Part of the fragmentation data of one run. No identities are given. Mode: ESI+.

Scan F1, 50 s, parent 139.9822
strong (>30%): 82.0260 116.9677 121.9708 139.9821
medium (5-30%): 80.9432 84.9583 98.9582 98.9847 108.9500 111.0414 113.9610 120.0108 127.9596 129.9736 131.9714 134.9850 137.9883

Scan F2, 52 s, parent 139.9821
strong (>30%): 82.0262 116.9655 139.9843
medium (5-30%): 97.0304 97.9688 98.9557 98.9731 98.9869 102.9666 107.9770 114.9770 115.9748 121.9775 126.9602 134.9738 137.9887
weak (<5%): 99.1254 117.0521

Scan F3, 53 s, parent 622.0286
strong (>30%): 622.0291
medium (5-30%): 210.0511 228.9740 229.9303 244.9212 245.9410 250.9726 269.9373 274.9368 286.9361 289.9412 309.9404 328.7329 347.9636 352.0215 393.9775 394.9449 399.3707 415.9688 425.7411 426.7837 439.9073 455.9765 475.9792 478.0049 488.5138 505.8377 513.1075 517.0015 534.5018 537.8901 540.0151 553.4152 564.1965 617.0378 620.4205

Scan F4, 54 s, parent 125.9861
strong (>30%): 81.0114 84.9605 114.0409 116.9704 122.9739

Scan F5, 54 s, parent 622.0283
strong (>30%): 622.0316
medium (5-30%): 212.9222 227.9239 244.9399 248.9170 250.9128 251.9595 265.9491 269.9521 270.9329 274.9401 279.1030 287.9608 289.9413 311.9563 316.8636 331.9020 345.9713 351.9731 374.9435 383.0288 384.7974 393.9746 394.9767 415.9811 452.8108 477.9988 486.8675 489.3668 503.8589 509.8253 522.2952 532.8209 552.1953 559.0233 598.1124

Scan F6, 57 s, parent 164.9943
strong (>30%): 80.9434 90.9972 117.9530 119.9719 124.0849 125.0751 141.9355 141.9749 146.0292 147.9745 149.0843 150.9960 162.0053

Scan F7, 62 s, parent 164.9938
strong (>30%): 83.9525 84.9593 107.0120 117.0754 124.0862 124.9618 125.9836 141.9774 142.9863 143.9961 151.9932
medium (5-30%): 88.9488 148.8218

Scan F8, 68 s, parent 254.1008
strong (>30%): 87.0412 123.1195 125.0952 132.0494 133.0841 172.1058 177.1158 194.0742 209.9445 213.9534 214.0173 217.9766 219.2200 229.9002 231.9729 236.0557 237.2339 254.0974
medium (5-30%): 134.9600 170.9393 186.9868 239.1558 245.3104
weak (<5%): 181.1926

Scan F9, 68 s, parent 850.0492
strong (>30%): 208.9835 230.9233 346.8260 370.7131 424.8065 474.7527 535.7805 549.7733 570.2292 581.9634 582.2991 655.9672 660.1749 664.6677 675.9869 704.7849 715.6360 744.3300 808.0049 808.9976
medium (5-30%): 228.9185 230.9444 232.9216 245.9398 356.9402 357.1769 389.8371 448.0807 471.9022 540.4432 563.9465 580.8560 620.6981 810.0283 832.9122 850.0511

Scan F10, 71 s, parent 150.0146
strong (>30%): 95.0140 105.0326 105.9597 110.0091 113.9390 119.0329 127.0148 131.0710 131.9237 132.0059 150.0139
weak (<5%): 130.1168

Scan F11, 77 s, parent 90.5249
strong (>30%): 79.0168 87.0058 88.0237

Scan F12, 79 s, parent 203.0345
strong (>30%): 84.9613 97.9963 139.9856 142.0443 142.9771 143.9953 153.9887 158.0840 160.0952 162.0046 162.0735 163.0342 171.9987 176.9753 178.9885 180.0194 183.9270 194.9150
medium (5-30%): 162.9961 186.9566
weak (<5%): 122.8856

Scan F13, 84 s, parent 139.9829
strong (>30%): 139.9823
medium (5-30%): 79.9464 80.9433 82.0237 98.9583 102.9766 115.9682 116.9651 121.0281 121.9705 126.9632 137.9839
weak (<5%): 96.9618

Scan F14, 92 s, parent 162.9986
strong (>30%): 84.9577 112.0328 121.9772 138.9843 139.9829 144.0003 144.9980 149.9777
medium (5-30%): 103.0534 140.0281 141.0345 152.9815

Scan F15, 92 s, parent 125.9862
strong (>30%): 81.0722 84.9584 102.9727
medium (5-30%): 107.0350 108.9606 109.0229

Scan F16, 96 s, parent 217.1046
strong (>30%): 172.9962 183.1007 217.1035
medium (5-30%): 81.0292 111.0416 118.9634 131.9739 141.1619 144.0060 156.9935 158.0815 177.9368 194.9428 206.8932 206.9161 207.1221 212.9481

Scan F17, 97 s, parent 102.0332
strong (>30%): 88.0220 97.0290
medium (5-30%): 79.0171 79.0335 84.9576 88.1259 89.0222 91.0256 97.0069 98.0219 100.0320

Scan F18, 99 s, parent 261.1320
strong (>30%): 261.1312
medium (5-30%): 84.9559 137.8579 144.0014 157.9917 177.9846 182.9927 185.9848 201.0076 203.0338 215.9237 219.9359 219.9772 221.0439 222.0017 240.0174
weak (<5%): 81.0615 237.1032

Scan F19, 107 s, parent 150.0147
strong (>30%): 89.0618 123.9858 128.0229 130.0347 131.9991 140.9801 142.0776 145.0075 147.0285 150.0165

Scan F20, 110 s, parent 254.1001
strong (>30%): 85.0988 133.0841 160.0098 171.9884 172.0978 173.1035 185.9387 193.9975 195.0651 201.8541 202.9148 210.9597 214.0157 226.9014 232.9519 233.9665 237.2226 239.1465 248.9138 254.1041
medium (5-30%): 163.9470 208.9317 229.9906 234.9041

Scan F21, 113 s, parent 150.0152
strong (>30%): 88.0179 107.0474 110.0089 111.9698 121.0284 132.0033 132.0450 146.0246 150.0139

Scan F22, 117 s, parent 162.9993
strong (>30%): 80.9453 84.9647 132.0884 138.9879 139.9835 140.9861 144.0015 144.9646 159.0207
medium (5-30%): 103.0515 146.0318 152.0241 154.9701 154.9874 161.2043

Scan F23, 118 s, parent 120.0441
strong (>30%): 78.9807 84.9596 88.0197 96.9836 97.0276 97.0933 97.9946 102.9667 106.0336 107.0268 113.9604
medium (5-30%): 86.9690 106.9857

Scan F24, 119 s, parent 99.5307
strong (>30%): 79.0195 88.0234 97.0266
medium (5-30%): 87.0041

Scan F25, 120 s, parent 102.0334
strong (>30%): 88.0216 90.5232 97.0291 97.5325 99.5303
medium (5-30%): 89.3471 89.5973 93.7161

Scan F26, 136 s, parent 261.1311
strong (>30%): 219.9362 239.0300 261.1315
medium (5-30%): 82.0365 144.0011 145.8973 160.9192 162.0053 162.0258 170.9759 180.0171 181.9429 201.9448 203.0340 219.9598 238.0334 243.1419 258.0204

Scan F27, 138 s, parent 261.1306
strong (>30%): 203.0282 221.7826 228.9366 261.1312
medium (5-30%): 132.9443 143.9990 162.0029 177.9821 183.9677 188.9849 195.9548 197.0082 203.9982 207.0565 221.0489 221.9781 222.0255 222.1262 238.0686 248.8826
weak (<5%): 107.8531

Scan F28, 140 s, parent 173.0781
strong (>30%): 87.0412 90.0570 101.0789 114.0919 131.9489 132.0037 133.0085 143.9942 147.9891 148.9921 150.0118 163.0039 167.9914 173.0793
medium (5-30%): 151.9798

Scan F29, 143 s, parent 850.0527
strong (>30%): 83.0246 125.0287 167.9375 246.9140 248.9369 258.9667 299.9287 390.7648 438.8831 461.2699 482.3735 503.6769 523.9498 553.7392 670.4941 672.3951 692.6097 696.8807 698.6768 711.7493 766.9844 807.9984 810.0128 850.0580
medium (5-30%): 298.9207 428.0877 521.1971 557.9344 584.9659 593.6921 627.2299 700.3069 710.5193 751.0235 768.5379 809.0040

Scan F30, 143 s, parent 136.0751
strong (>30%): 74.9517 94.0650 118.9464 136.0726

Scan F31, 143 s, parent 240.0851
strong (>30%): 89.0600 127.0353 134.9395 172.0981 177.1134 179.9666 180.9040 181.0778 203.9332 217.9594 218.0328 237.0333
medium (5-30%): 123.1153 143.0917 147.9216 222.1859 231.1927

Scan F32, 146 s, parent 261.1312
strong (>30%): 108.0267 162.0106 219.0142 261.1312
medium (5-30%): 87.0376 97.9867 98.9930 132.9742 141.0559 143.9956 160.9873 162.0308 169.0445 178.8799 180.0278 182.0636 195.9855 203.0385 216.9975 218.9819 221.0455 221.2738 222.0020 223.9406 233.9516 235.9172 237.9952 245.1362
weak (<5%): 94.1093 181.8490

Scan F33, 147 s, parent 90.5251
strong (>30%): 79.0185 88.0234
medium (5-30%): 78.8888 80.0373

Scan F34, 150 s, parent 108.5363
strong (>30%): 87.0020 97.5107 98.5101
medium (5-30%): 87.4310 87.7920 89.5707 97.9313 101.1466

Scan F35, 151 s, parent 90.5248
strong (>30%): 79.0170 79.5167 82.0021 88.0219 88.5182 90.5254

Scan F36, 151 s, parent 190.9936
strong (>30%): 149.9658 167.9771
medium (5-30%): 87.0429 88.0462 97.9588 107.9603 108.9432 116.9637 121.9638 122.9759 125.9860 126.9452 126.9698 130.0837 130.1461 134.8235 138.9828 139.9812 140.9870 143.9963 144.9594 145.9617 148.9714 151.0691 154.9688 162.0101 168.9842 169.9719 173.0013 174.0305 178.9990 179.1001 180.0166 182.0496 190.9914

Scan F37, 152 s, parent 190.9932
strong (>30%): 139.9826 167.9772
medium (5-30%): 99.0422 105.9597 108.9356 115.9661 116.9653 121.9674 122.9649 125.9504 126.1647 129.0620 130.0891 144.9666 146.9820 148.9749 149.9638 162.0077 166.9843 167.8803 168.0478 168.9511 168.9800 169.9864 172.0951 172.9726 173.9520 177.0652 180.0193

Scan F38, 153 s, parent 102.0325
strong (>30%): 79.0156 88.0220
medium (5-30%): 90.9630 97.0305

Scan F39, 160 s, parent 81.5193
strong (>30%): 79.0177

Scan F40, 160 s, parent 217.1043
strong (>30%): 158.0813 159.9872 217.1063
medium (5-30%): 97.9866 151.9847 153.0553 154.1049 174.9922 176.9332 176.9729 186.9704 194.9513

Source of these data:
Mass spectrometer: maXis
Study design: Skin swabs from Hadza people and from chimpanzees, plus environmental items such as repellents, were profiled by untargeted LC-MS/MS. The design compares skin of different body sites and species against control blanks.
This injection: method: C18 reversed-phase, positive mode, maXis; run type: blank
Dataset: Skin of the Hadza - C18-LC-MS/MS Positive Polarity
Repository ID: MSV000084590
